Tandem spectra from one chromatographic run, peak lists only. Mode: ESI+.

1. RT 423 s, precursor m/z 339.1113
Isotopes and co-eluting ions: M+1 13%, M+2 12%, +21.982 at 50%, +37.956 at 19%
181.066 999
155.084 664
256.102 245
182.074 98
153.068 91
156.092 72
131.046 67
109.078 67
238.091 64
85.041 55
257.106 50
154.076 45

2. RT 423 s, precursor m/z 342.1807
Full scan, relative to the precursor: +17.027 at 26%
97.031 999
245.119 78
113.035 62
70.065 52

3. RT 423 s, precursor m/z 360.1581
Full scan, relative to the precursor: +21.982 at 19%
97.031 999
70.065 986
245.119 454
185.100 422
85.027 238
127.041 178
163.064 178
213.102 178
81.036 119
84.081 119
88.040 119
109.034 119
113.034 119
116.073 119

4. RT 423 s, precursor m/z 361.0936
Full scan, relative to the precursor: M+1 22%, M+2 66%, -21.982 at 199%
296.091 999
167.048 435
136.066 263
278.091 263
70.070 210
152.037 158
195.079 158
251.071 158
279.072 158
315.142 158
361.090 158
102.060 105
123.062 105
186.099 105

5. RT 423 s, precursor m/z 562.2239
126.059 999
204.093 938
341.126 235
359.144 235
133.070 157
186.084 157
238.052 157
249.881 157
342.108 157
448.158 157
70.065 78
136.068 78
138.059 78
156.068 78

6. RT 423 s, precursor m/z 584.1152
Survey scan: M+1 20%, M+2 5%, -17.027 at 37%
97.031 999
405.026 531
307.044 123
274.981 115
292.992 85
227.076 67

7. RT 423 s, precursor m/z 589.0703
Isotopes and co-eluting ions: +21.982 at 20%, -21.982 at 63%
427.007 999
405.029 89
276.171 69
314.145 69
97.033 55
258.159 55
296.962 55
384.004 55
584.202 55
147.118 41
227.074 41
249.073 41
286.155 41
329.033 41

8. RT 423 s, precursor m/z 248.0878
136.068 999
84.046 991
138.060 941
137.068 871
73.031 522
97.032 522
130.054 522
57.053 348
69.036 348
72.085 348
98.989 348
115.042 348
142.090 348
150.061 348

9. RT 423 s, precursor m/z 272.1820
70.069 999
75.028 367
84.082 367
116.072 367
126.057 245
130.099 245
153.078 245
157.111 245
168.005 245
169.063 245
178.988 245
181.981 245
197.061 245
198.999 245

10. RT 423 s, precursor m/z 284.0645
126.062 999
136.066 999
84.046 749
98.066 749
110.077 749
70.070 500
75.028 500
108.046 500
122.985 500
124.043 500
156.084 500
168.071 500
206.025 500
238.219 500

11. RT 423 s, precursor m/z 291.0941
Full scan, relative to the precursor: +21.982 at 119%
88.044 999
134.049 327
130.054 267
116.037 255
70.034 65
74.026 65
158.051 48

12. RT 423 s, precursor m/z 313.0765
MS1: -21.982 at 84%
88.040 999
91.055 666
156.038 666
198.049 666
63.906 333
70.058 333
83.061 333
95.064 333
130.057 333
134.052 333
137.045 333
140.009 333
145.029 333
149.033 333

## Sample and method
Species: Homo sapiens
MS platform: ABI Sciex 6600 TripleTOF
Study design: Untargeted metabolomics of MCF-7 breast cancer cells comparing control cells with YEATS4 knockdown cells. The study tests how this histone crotonylation reader affects fatty acid metabolism. Pooled QC samples were also run.
Preparation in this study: Cells extracted with acetonitrile:methanol:water 2:2:1 with labeled internal standards, homogenized, sonicated, dried, reconstituted in 50% acetonitrile; HILIC (BEH Amide) UPLC with TripleTOF 6600 IDA, positive mode.
Sample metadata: strain: MCF-7; material: breast cancer cells; genotype: YEATS8 knockdown; sample source: MCF-7 cell
Title: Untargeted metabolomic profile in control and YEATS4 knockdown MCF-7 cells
